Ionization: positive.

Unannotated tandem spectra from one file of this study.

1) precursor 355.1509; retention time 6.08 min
355.1500 100
308.8995 13

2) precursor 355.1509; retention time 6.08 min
92.0257 100
355.1518 70

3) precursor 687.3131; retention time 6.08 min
355.1508 100

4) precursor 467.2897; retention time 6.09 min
467.2902 100

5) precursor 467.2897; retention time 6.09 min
467.2891 100

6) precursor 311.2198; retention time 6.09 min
311.2198 100
295.2461 4

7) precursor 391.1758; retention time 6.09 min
391.1758 100

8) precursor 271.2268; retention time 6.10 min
271.1319 100

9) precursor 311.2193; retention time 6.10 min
311.2194 100
92.0255 1

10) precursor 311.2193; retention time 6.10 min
311.2188 100
92.0293 5

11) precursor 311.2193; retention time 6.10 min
311.2188 100

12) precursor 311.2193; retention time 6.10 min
311.2189 100
92.0263 30

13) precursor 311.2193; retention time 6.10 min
92.0287 100
311.2199 97

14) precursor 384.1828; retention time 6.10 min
289.2375 100
271.2269 94
253.2164 82
235.2058 21
290.2409 17
272.2303 16
254.2197 14
368.2112 11
384.1829 8
334.2955 6
306.2642 6
205.1224 4
236.2092 4
343.1570 4
327.1826 3
242.1097 3
373.1895 2
291.2436 2

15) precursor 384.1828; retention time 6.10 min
325.1457 100
343.1557 77
307.1352 54
305.1197 12
336.1372 12

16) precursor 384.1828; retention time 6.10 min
325.1459 100
343.1567 93
307.1339 35
305.1202 19
336.1381 15

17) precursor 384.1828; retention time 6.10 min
325.1472 100
343.1558 68

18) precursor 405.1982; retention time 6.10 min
289.2375 100
271.2269 94
253.2164 82
311.2195 35
405.1985 31
235.2058 21
290.2409 17
272.2303 16
254.2197 14
368.2112 11
384.1829 8
334.2955 6
312.2228 6
306.2642 6
205.1224 4
236.2092 4
386.1840 4
343.1570 4

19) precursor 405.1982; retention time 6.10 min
327.1844 100
345.1951 59
309.1738 50
405.1976 6
368.2107 5
291.1640 4
92.0305 2

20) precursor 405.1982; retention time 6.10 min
327.1846 100
345.1952 66
309.1738 51
405.1981 6
368.2105 5
291.1642 4

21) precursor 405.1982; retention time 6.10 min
327.1837 100
345.1943 54
309.1732 47
368.2114 5
291.1632 5
405.1973 5
92.0269 3
327.1434 3

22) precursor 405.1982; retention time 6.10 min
327.1837 100
345.1946 64
309.1732 48
405.1985 9
368.2107 6

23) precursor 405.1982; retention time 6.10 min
327.1841 100
309.1737 56
345.1946 45
92.0266 9

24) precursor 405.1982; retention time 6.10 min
327.1839 100
309.1733 56
345.1946 49
92.0257 15

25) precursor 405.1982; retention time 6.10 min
327.1838 100
345.1978 55
309.1743 41

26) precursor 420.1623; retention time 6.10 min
289.2375 100
271.2269 94
253.2164 82
405.1985 31
420.1626 26
235.2058 21
290.2409 17
272.2303 16
254.2197 14
368.2112 11
384.1829 8
406.2020 7
334.2955 6
306.2642 6
383.1744 5
411.2160 5
205.1224 4
236.2092 4

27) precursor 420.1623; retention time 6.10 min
324.1381 100
420.1612 64
360.1599 35
342.1541 31

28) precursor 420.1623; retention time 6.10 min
324.1377 100
420.1631 88
342.1518 53
92.0297 33

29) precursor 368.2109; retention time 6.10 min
289.2375 100
271.2269 94
253.2164 82
235.2058 21
290.2409 17
272.2303 16
254.2197 14
368.2112 11
334.2955 6
306.2642 6
205.1224 4
236.2092 4
203.1027 4
343.1570 4
327.1826 3
242.1097 3
291.2436 2
273.2329 2

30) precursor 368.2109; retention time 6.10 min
327.1847 100
345.1951 56
309.1742 42
92.0294 8
368.2107 5
291.1633 5

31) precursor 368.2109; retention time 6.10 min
327.1846 100
345.1951 62
309.1741 51
149.0237 6
368.2109 6
291.1638 6
177.0542 5

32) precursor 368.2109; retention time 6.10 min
327.1841 100
309.1719 69
345.1954 51
92.0279 21

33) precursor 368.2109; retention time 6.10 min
327.1841 100
309.1749 52
345.1955 46

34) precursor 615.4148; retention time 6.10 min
405.1985 100
420.1626 82
421.1695 51
368.2112 36
615.4149 32
384.1829 25
406.2020 21
577.4680 20
383.1744 17
411.2160 15
205.1224 14
386.1840 12
203.1027 12
343.1570 12
483.2126 11
327.1826 11
242.1097 9
422.1713 9

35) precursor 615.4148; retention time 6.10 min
327.1845 100
345.1953 61
309.1737 46
615.4149 37

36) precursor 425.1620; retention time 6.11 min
425.1620 100
411.2162 19
310.0718 18
410.2183 8

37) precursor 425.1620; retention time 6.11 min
83.0496 100
92.0276 55
199.1119 48

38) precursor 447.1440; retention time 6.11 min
447.1440 100
425.1620 44
365.1951 17
426.1656 10
310.0718 8
427.1613 3
366.1982 2

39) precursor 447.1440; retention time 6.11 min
447.1439 100
347.0918 12
267.0987 3

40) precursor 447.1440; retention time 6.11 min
447.1431 100
347.0925 10
92.0265 4
267.0988 3

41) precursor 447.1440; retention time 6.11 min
447.1440 100
347.0922 13
92.0258 9

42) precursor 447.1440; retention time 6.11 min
447.1433 100

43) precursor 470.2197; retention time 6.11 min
470.2197 100

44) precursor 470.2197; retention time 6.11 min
470.2179 100

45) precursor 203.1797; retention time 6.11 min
203.1797 100

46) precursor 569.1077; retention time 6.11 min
569.1070 100
137.0236 15

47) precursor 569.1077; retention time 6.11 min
569.1062 100

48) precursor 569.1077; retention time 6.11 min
569.1037 100

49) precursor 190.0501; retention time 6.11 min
177.0549 100
190.0501 34

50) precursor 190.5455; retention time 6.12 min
190.5455 100
190.0499 79

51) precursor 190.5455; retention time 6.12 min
149.0233 100
105.9629 13
150.0269 11
160.0121 7
121.9659 7
167.9643 7

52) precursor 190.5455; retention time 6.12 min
149.0232 100
105.9628 25
167.9631 17

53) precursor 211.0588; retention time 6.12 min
160.0116 100
151.0063 80
79.0216 11
130.0100 9
187.9609 8
188.0422 7

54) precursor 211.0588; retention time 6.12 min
160.0116 100
151.0062 83
128.9507 13
130.0100 13
146.9613 12
188.0044 9
187.9594 9

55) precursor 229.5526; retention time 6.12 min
209.0393 100
208.0393 42
211.0588 31
190.0499 26
210.0367 10
191.0470 5

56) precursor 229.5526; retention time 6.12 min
151.0065 100
160.0117 96
79.0218 24
188.0423 16
179.0382 11
142.0015 9
174.0272 9
165.0217 6

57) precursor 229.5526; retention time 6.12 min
160.0116 100
151.0064 95
79.0217 26
188.0425 20
179.0368 14
174.0271 13
144.9475 7

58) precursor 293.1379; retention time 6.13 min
240.9869 100
203.9997 49
219.9720 35
236.9746 32
223.9430 28
264.9695 27
273.9619 26
223.0959 25
199.9874 25
256.9592 24
282.0134 21
176.0084 17
219.0096 17
191.9771 15
245.0262 15
245.0778 14
167.0124 14
227.9821 12

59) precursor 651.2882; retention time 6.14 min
612.2822 100
573.2751 68
613.2845 34
651.2883 28
620.2692 23
574.2773 21
605.2921 20
649.2181 16
621.2700 7
614.2863 6
619.2652 5
575.2756 5

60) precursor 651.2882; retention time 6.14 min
279.0386 100
483.1026 61
573.2717 61
573.7702 60

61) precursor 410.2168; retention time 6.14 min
273.1123 100
291.1227 61
199.1122 55
245.1174 49

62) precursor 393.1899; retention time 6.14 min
393.1903 100
211.0585 46
190.5453 43
291.1220 24

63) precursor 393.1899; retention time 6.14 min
227.1068 100
273.1120 97
92.0290 72
173.0961 70
57.0706 50

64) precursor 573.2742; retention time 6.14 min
279.0379 100
483.1003 56
321.0482 54
261.0282 40
362.0975 33
573.2723 29

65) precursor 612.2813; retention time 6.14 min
612.2822 100
573.2751 68
574.2773 21
605.2921 20
575.2756 5

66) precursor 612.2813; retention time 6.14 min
279.0378 100
483.1009 69
321.0495 40
573.2758 38
362.0965 30
261.0283 30
393.0711 24
573.7747 22
219.0177 22
109.1012 22
237.0279 21
92.0253 18

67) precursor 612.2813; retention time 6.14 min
92.0258 100
483.1010 67
321.0493 59

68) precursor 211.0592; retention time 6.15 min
177.0549 100
209.0396 59
208.0396 58
190.0501 34
211.0592 33

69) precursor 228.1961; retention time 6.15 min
228.1961 100

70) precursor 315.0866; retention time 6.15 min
315.0866 100

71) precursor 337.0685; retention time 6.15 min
337.0686 100
337.1010 4

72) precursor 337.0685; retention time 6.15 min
337.0689 100
225.8854 11

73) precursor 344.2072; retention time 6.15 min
344.2083 100
79.0217 13
92.0307 13

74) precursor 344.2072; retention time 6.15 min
344.2072 100
92.0264 14
